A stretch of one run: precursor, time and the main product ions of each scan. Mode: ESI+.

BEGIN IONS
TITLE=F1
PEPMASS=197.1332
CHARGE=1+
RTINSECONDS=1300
57.072 8
70.067 20
72.083 6
72.939 5
81.072 4
83.088 4
86.099 8
90.950 8
98.978 73
104.966 7
116.989 35
121.010 6
130.966 6
130.985 11
132.961 100
134.962 4
134.999 4
145.001 19
146.977 13
149.027 6
149.964 8
150.972 43
158.977 5
163.022 21
164.988 4
169.001 5
172.996 7
173.965 7
176.988 7
177.038 5
181.033 6
181.101 6
184.996 6
187.012 12
191.976 38
197.133 11
END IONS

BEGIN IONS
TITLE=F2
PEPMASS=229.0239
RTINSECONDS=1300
57.072 16
69.072 7
70.067 50
71.088 7
72.083 12
73.049 7
81.072 7
83.088 7
86.099 17
90.950 8
91.057 7
95.088 10
98.063 7
98.978 23
109.104 7
116.989 11
120.084 7
132.961 100
145.001 7
146.977 8
149.027 11
149.964 13
150.972 47
163.022 9
172.996 8
173.965 7
176.989 6
181.101 9
183.153 6
184.997 9
187.012 9
191.976 53
197.133 22
205.992 6
211.149 36
225.048 6
END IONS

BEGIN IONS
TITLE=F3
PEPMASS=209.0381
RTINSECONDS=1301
57.072 9
69.072 5
70.067 34
72.083 10
81.072 5
83.088 4
86.099 13
90.950 6
91.057 5
95.088 5
98.978 58
116.989 27
130.966 6
130.985 14
132.961 100
142.985 4
145.001 22
146.977 15
149.027 7
149.964 8
150.972 46
158.978 5
163.022 19
164.988 5
169.001 6
172.996 9
173.965 8
176.988 8
177.038 6
181.033 6
181.101 10
184.996 8
187.012 13
191.976 47
197.133 17
205.992 5
END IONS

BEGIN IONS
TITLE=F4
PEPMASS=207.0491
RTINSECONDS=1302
57.072 8
70.067 25
72.083 7
83.088 4
86.099 10
90.950 7
95.088 4
98.978 69
116.989 28
121.010 4
130.966 5
130.985 10
132.961 100
134.962 4
134.999 5
145.001 22
146.977 15
149.027 7
149.964 9
150.972 46
158.978 5
161.016 4
163.022 20
164.988 5
169.001 6
172.996 8
173.965 7
176.988 9
177.011 4
177.038 7
181.033 7
181.101 8
184.996 7
187.012 14
191.976 45
197.133 15
END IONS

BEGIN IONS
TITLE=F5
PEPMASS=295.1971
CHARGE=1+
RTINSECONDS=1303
57.072 59
67.057 15
69.072 23
70.067 100
71.088 24
72.083 26
73.049 25
81.072 28
83.088 22
86.099 31
89.062 13
91.057 18
91.060 21
95.088 31
97.104 16
98.978 19
98.987 16
103.078 17
104.995 14
107.052 14
107.088 13
109.104 22
115.090 13
116.074 18
119.089 18
120.084 14
121.104 14
136.079 24
149.027 22
229.160 29
230.119 19
235.175 29
261.129 14
274.280 13
277.186 28
285.016 16
END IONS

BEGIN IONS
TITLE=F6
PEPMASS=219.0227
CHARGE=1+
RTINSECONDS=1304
57.072 13
69.072 6
70.067 44
72.083 11
81.072 7
83.088 7
86.099 16
90.950 8
91.057 7
95.088 8
98.063 6
98.978 33
116.989 15
130.985 7
132.961 100
142.985 7
145.001 26
146.977 20
149.027 10
149.964 13
150.972 51
158.981 7
163.022 12
169.001 7
172.996 9
173.965 9
176.988 7
181.101 13
183.153 6
184.997 11
187.012 17
191.976 61
196.997 6
197.133 22
205.992 7
211.149 36
END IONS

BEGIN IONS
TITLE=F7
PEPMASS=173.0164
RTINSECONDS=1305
57.072 3
62.931 3
70.067 9
72.083 3
72.939 2
86.099 4
90.950 4
95.088 2
98.978 100
101.011 3
102.971 3
104.966 7
112.994 2
114.950 3
116.988 31
119.021 4
121.010 3
130.966 4
130.985 5
131.004 2
132.961 63
134.961 3
134.999 5
140.964 4
145.000 9
146.977 9
149.026 7
149.964 3
150.972 26
158.977 3
159.000 7
161.015 3
161.033 4
161.099 2
163.021 15
169.001 3
END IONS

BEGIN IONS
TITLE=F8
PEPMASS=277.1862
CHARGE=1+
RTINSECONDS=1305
57.072 60
67.056 12
69.072 21
70.067 100
71.088 23
72.083 18
73.049 31
81.072 23
83.088 21
85.104 13
86.099 23
91.057 19
91.060 25
95.088 27
97.104 14
98.063 12
98.978 18
98.987 16
103.078 23
104.995 21
107.052 12
109.104 22
116.074 16
119.089 15
120.084 34
121.104 12
132.961 18
136.079 27
149.027 30
191.976 21
229.160 21
230.119 14
235.175 44
245.134 20
261.129 23
277.186 29
END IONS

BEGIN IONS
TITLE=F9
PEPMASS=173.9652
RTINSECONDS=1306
57.072 3
70.067 7
72.083 3
72.939 3
86.099 3
90.950 5
98.978 100
101.011 3
102.971 3
104.966 7
112.994 2
116.988 37
119.022 4
121.010 3
130.966 4
130.985 6
131.004 3
132.961 66
134.961 3
134.999 6
140.963 3
145.000 9
146.977 9
149.026 8
149.964 4
150.972 30
154.985 2
158.977 3
159.000 7
161.015 4
161.033 4
161.099 2
163.021 15
164.988 2
169.001 3
173.964 7
END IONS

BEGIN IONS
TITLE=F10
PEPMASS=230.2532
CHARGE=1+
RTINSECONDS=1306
57.072 15
69.072 7
70.067 54
71.088 7
72.083 13
73.049 6
81.072 7
83.088 7
86.099 17
90.950 9
91.057 7
95.088 8
98.063 7
98.978 20
103.078 7
109.104 6
116.989 9
120.084 7
132.961 100
142.985 7
145.001 6
146.977 8
149.027 13
149.964 13
150.972 50
163.022 8
172.996 10
173.965 9
181.101 11
184.997 9
187.012 9
191.976 58
196.997 6
197.133 21
205.992 8
211.149 37
END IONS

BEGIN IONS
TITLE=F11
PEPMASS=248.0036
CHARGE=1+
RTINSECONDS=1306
57.072 43
69.072 19
70.067 100
71.088 18
72.083 15
73.049 16
81.072 21
83.088 18
85.104 11
86.099 34
91.057 15
91.060 12
95.088 25
97.104 16
98.063 10
98.978 18
104.995 12
109.104 18
120.084 15
121.104 11
132.961 57
136.079 13
146.977 12
149.027 23
150.972 28
172.997 13
181.101 25
191.976 67
196.997 11
211.149 54
225.048 15
225.071 11
229.160 16
230.253 11
235.175 26
245.134 14
END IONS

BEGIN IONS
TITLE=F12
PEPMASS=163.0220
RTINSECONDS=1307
56.967 2
57.072 2
62.931 2
70.067 4
72.083 2
72.939 2
86.099 2
90.950 4
91.056 2
98.978 100
99.981 2
101.011 4
102.971 3
104.966 5
112.993 2
114.950 4
116.988 24
119.021 3
121.010 2
130.966 3
130.984 3
132.961 46
134.999 2
140.963 3
145.000 5
146.977 6
149.026 5
149.964 2
150.972 13
154.985 2
158.977 3
158.999 8
161.015 3
161.033 3
161.099 2
163.021 11
END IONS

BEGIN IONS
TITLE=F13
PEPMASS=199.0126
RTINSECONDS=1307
57.072 6
70.067 21
72.083 7
86.099 8
90.950 7
98.978 77
104.966 11
116.989 35
119.022 4
121.010 5
130.966 6
130.985 10
132.961 100
134.999 5
145.001 19
146.977 17
149.027 7
149.964 8
150.972 46
158.979 4
161.033 4
163.022 20
164.988 5
169.001 6
172.996 9
173.965 8
176.988 7
177.011 7
177.038 8
181.033 7
181.101 8
184.996 8
187.012 13
191.975 49
196.997 4
197.133 17
END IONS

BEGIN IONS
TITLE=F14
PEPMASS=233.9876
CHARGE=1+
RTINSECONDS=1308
57.072 30
69.072 13
70.067 100
71.088 12
72.083 25
81.072 15
83.088 14
86.099 34
91.057 12
95.088 17
98.063 11
98.978 23
103.078 11
109.104 12
116.074 12
120.084 12
132.961 82
136.079 10
145.001 13
146.977 13
149.027 19
149.964 12
150.972 38
172.997 16
173.965 10
181.101 16
184.997 15
187.012 17
191.976 76
197.133 33
205.992 13
211.149 62
225.048 11
229.160 16
230.119 12
230.253 12
END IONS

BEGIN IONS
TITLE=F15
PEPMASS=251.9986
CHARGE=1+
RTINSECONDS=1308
57.072 40
69.072 15
70.067 100
71.088 15
72.083 13
73.049 17
81.072 15
83.088 16
86.099 32
91.057 15
91.060 10
95.088 20
97.104 11
98.063 12
98.978 13
103.078 11
104.995 11
109.104 15
119.089 10
120.084 19
121.104 9
132.961 35
136.079 13
149.027 20
150.972 14
181.101 26
183.154 9
191.976 43
199.013 9
207.060 12
211.149 46
225.048 16
225.071 12
229.160 12
235.175 23
245.134 14
END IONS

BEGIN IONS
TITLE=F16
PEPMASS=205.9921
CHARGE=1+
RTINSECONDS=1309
57.072 7
70.067 27
72.083 7
86.099 11
90.950 6
91.057 4
95.088 5
98.978 72
116.989 31
130.966 6
130.985 12
131.005 4
132.961 100
134.999 5
145.001 20
146.977 16
149.027 8
149.964 9
150.972 48
158.979 5
163.022 20
164.988 5
169.001 6
172.996 11
173.965 9
176.988 8
177.011 7
177.038 8
181.033 7
181.101 11
184.996 8
187.012 14
191.976 57
196.997 5
197.133 19
205.992 6
END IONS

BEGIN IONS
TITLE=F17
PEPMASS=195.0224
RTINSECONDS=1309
57.072 7
70.067 23
72.083 7
72.939 4
86.099 9
90.950 7
91.057 4
98.978 87
104.966 8
116.989 36
119.022 5
121.010 5
130.966 6
130.985 11
132.961 100
134.962 4
134.999 5
145.001 17
146.977 16
149.027 7
149.964 9
150.972 44
158.978 4
161.016 4
163.022 21
169.001 5
172.996 9
173.965 8
176.988 7
177.011 5
177.038 5
181.033 6
181.101 7
184.996 6
187.012 10
191.976 42
END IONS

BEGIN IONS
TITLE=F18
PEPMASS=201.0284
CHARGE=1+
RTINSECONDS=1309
57.072 8
70.067 24
72.083 7
83.088 5
86.099 10
90.950 7
95.088 5
98.978 90
104.966 6
116.989 37
119.022 5
130.966 6
130.985 14
131.005 5
132.961 100
134.999 6
145.001 24
146.977 18
149.027 8
149.964 9
150.972 50
158.979 5
163.022 21
164.988 5
169.001 7
172.996 13
173.965 9
176.988 8
177.011 6
177.038 8
181.033 7
181.101 11
184.996 9
187.012 18
191.976 56
197.133 17
END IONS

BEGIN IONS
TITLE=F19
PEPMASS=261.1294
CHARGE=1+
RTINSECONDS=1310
57.072 64
69.072 24
70.067 100
71.088 25
72.083 19
73.049 32
81.072 25
83.088 26
85.104 15
86.099 24
91.057 20
91.060 23
95.088 28
97.104 18
98.978 20
103.078 21
109.104 22
116.074 14
119.089 14
120.084 27
121.104 14
132.961 45
136.079 27
142.985 14
149.027 33
150.972 18
181.101 32
191.976 60
225.048 22
225.071 15
229.160 18
230.119 13
230.253 15
235.175 44
245.134 20
261.129 24
END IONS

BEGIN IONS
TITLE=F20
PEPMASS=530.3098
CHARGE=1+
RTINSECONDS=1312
57.072 4
60.047 5
70.067 100
71.071 4
72.083 27
84.047 7
84.083 6
86.099 25
87.047 4
89.062 6
100.078 5
101.074 6
110.074 6
115.090 6
116.074 9
118.089 4
120.084 13
129.105 8
133.089 5
136.079 4
155.085 5
183.154 7
197.133 4
199.112 4
211.149 4
217.139 5
226.124 7
227.108 7
229.160 22
230.119 15
244.135 8
245.120 10
245.135 4
344.189 16
428.224 5
473.286 4
END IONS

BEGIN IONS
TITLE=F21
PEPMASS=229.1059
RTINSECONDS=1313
57.072 16
69.072 7
70.067 59
72.083 15
81.072 8
83.088 7
86.099 19
90.950 9
91.057 8
95.088 9
98.063 9
98.978 31
109.104 7
116.989 13
120.084 8
130.985 7
132.961 100
136.079 6
145.001 6
146.977 9
149.027 11
149.964 12
150.972 47
163.022 9
169.137 6
172.996 11
173.965 8
181.101 11
183.153 7
184.997 9
187.012 7
191.976 53
196.997 6
197.133 30
205.992 7
211.149 43
END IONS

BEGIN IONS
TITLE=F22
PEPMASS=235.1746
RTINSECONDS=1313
57.072 30
69.072 13
70.067 100
71.088 14
72.083 21
73.049 13
81.072 14
83.088 14
86.099 31
91.057 13
95.088 16
98.063 13
98.978 22
109.104 13
120.084 14
132.961 95
136.079 13
142.985 13
146.977 17
149.027 26
149.964 13
150.972 46
158.981 12
172.996 21
173.965 13
181.101 26
184.997 20
187.012 19
191.976 96
196.997 13
197.133 40
199.013 14
205.992 14
211.149 73
225.048 14
235.174 21
END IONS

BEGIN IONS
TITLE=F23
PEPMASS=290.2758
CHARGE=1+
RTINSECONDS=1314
55.056 12
57.072 54
62.062 12
67.056 12
69.072 21
70.067 100
71.088 23
72.083 24
73.049 34
81.072 23
83.088 20
85.104 12
86.099 30
91.057 17
91.060 27
95.088 27
97.104 14
98.978 19
98.987 15
103.078 22
107.052 14
109.104 20
115.090 13
116.074 17
119.089 15
120.084 20
121.104 12
135.120 11
136.079 30
149.027 24
229.160 27
230.119 16
235.175 22
261.129 21
277.186 21
285.016 27
END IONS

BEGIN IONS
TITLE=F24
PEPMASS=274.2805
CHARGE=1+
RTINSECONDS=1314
57.072 58
62.062 14
67.057 13
69.072 25
70.067 100
71.088 23
72.083 21
73.049 29
81.072 27
83.088 23
86.099 23
91.057 20
91.060 22
95.088 33
97.104 16
98.978 18
98.987 15
103.078 17
104.995 20
107.052 13
107.088 12
109.104 20
115.090 14
116.074 14
119.089 15
120.084 26
121.104 14
132.962 20
135.120 12
136.079 26
149.027 26
191.976 21
229.160 13
235.175 32
245.134 13
261.129 19
END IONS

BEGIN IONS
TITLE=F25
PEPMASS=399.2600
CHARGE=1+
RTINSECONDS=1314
57.072 21
60.047 12
62.062 13
70.068 100
71.088 11
72.083 30
73.049 58
81.072 11
84.083 9
86.099 35
89.062 11
91.060 70
93.039 15
95.088 10
98.987 23
103.078 13
104.995 15
115.090 14
116.074 18
119.089 18
120.084 14
129.105 9
149.027 17
187.000 11
227.108 9
229.160 34
230.119 25
244.135 9
245.119 11
269.005 16
285.016 39
286.016 11
299.069 16
344.190 23
355.078 25
359.037 13
END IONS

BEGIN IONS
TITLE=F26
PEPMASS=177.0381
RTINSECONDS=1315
57.072 3
70.067 8
72.083 3
86.099 4
90.950 5
98.978 100
101.011 4
102.971 3
104.966 6
112.994 3
114.950 4
116.988 34
119.021 4
121.010 3
130.966 4
130.985 5
132.961 60
134.961 3
134.999 4
145.000 9
146.977 9
149.026 8
149.964 4
150.972 31
158.977 3
159.000 6
161.015 4
161.033 4
161.099 3
163.021 16
164.988 3
169.001 4
172.996 7
173.964 6
174.972 4
177.037 4
END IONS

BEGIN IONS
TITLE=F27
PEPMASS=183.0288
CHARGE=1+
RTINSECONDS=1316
57.072 4
70.067 12
72.083 4
72.939 3
86.099 5
90.950 5
98.978 100
101.011 3
104.966 5
112.994 3
116.989 38
119.022 4
121.010 4
130.966 4
130.985 6
131.004 3
132.961 70
134.999 5
145.001 9
146.977 11
149.027 6
149.964 4
150.972 30
158.977 4
159.000 5
161.016 4
161.033 4
163.022 15
172.996 7
173.965 5
174.973 3
176.988 5
177.011 5
177.038 4
181.033 4
181.101 3
END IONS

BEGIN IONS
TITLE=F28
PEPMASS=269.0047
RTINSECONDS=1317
55.056 13
57.072 61
69.072 24
70.067 100
71.088 23
72.083 16
73.049 30
81.072 26
83.088 24
85.104 13
86.099 23
91.057 21
91.060 22
95.088 29
97.104 17
98.978 16
98.987 14
103.078 20
107.052 14
109.104 24
115.090 13
116.074 12
119.089 15
120.084 31
121.104 16
123.120 13
132.961 25
136.079 30
149.027 32
181.101 28
191.976 33
199.013 13
229.160 15
235.175 41
245.134 21
261.129 31
END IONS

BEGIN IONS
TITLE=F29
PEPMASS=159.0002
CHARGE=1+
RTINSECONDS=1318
56.967 2
57.072 2
62.931 2
69.072 2
70.067 4
72.083 2
72.939 2
86.099 2
90.950 3
91.057 2
98.978 100
99.981 2
101.011 4
102.971 3
104.966 3
112.994 3
114.950 3
116.988 26
119.021 3
121.010 3
130.966 3
130.985 4
131.004 2
132.961 47
134.961 2
134.999 3
135.026 2
140.964 3
145.000 5
145.037 2
146.977 6
149.026 6
149.964 2
150.972 14
154.985 2
159.000 8
END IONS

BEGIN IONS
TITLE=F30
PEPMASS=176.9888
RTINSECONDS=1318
57.072 3
70.067 9
72.083 3
72.939 3
86.099 4
90.950 5
98.978 100
101.011 3
104.966 5
112.994 3
114.950 3
116.988 37
119.022 5
121.010 4
130.966 4
130.985 7
131.004 3
132.961 65
134.961 3
134.999 5
145.000 10
146.977 9
149.026 9
149.964 4
150.972 32
158.977 4
159.000 5
161.015 4
161.033 4
161.099 3
163.021 17
169.001 3
172.996 7
173.964 6
174.972 3
176.988 5
END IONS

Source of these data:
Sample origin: Buttiauxella noackiae
MS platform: Q Exactive
Preparation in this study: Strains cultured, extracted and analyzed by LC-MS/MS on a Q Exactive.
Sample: strain: NSW 11
Dataset: Tiny Earth JGI strains Batch 1
Repository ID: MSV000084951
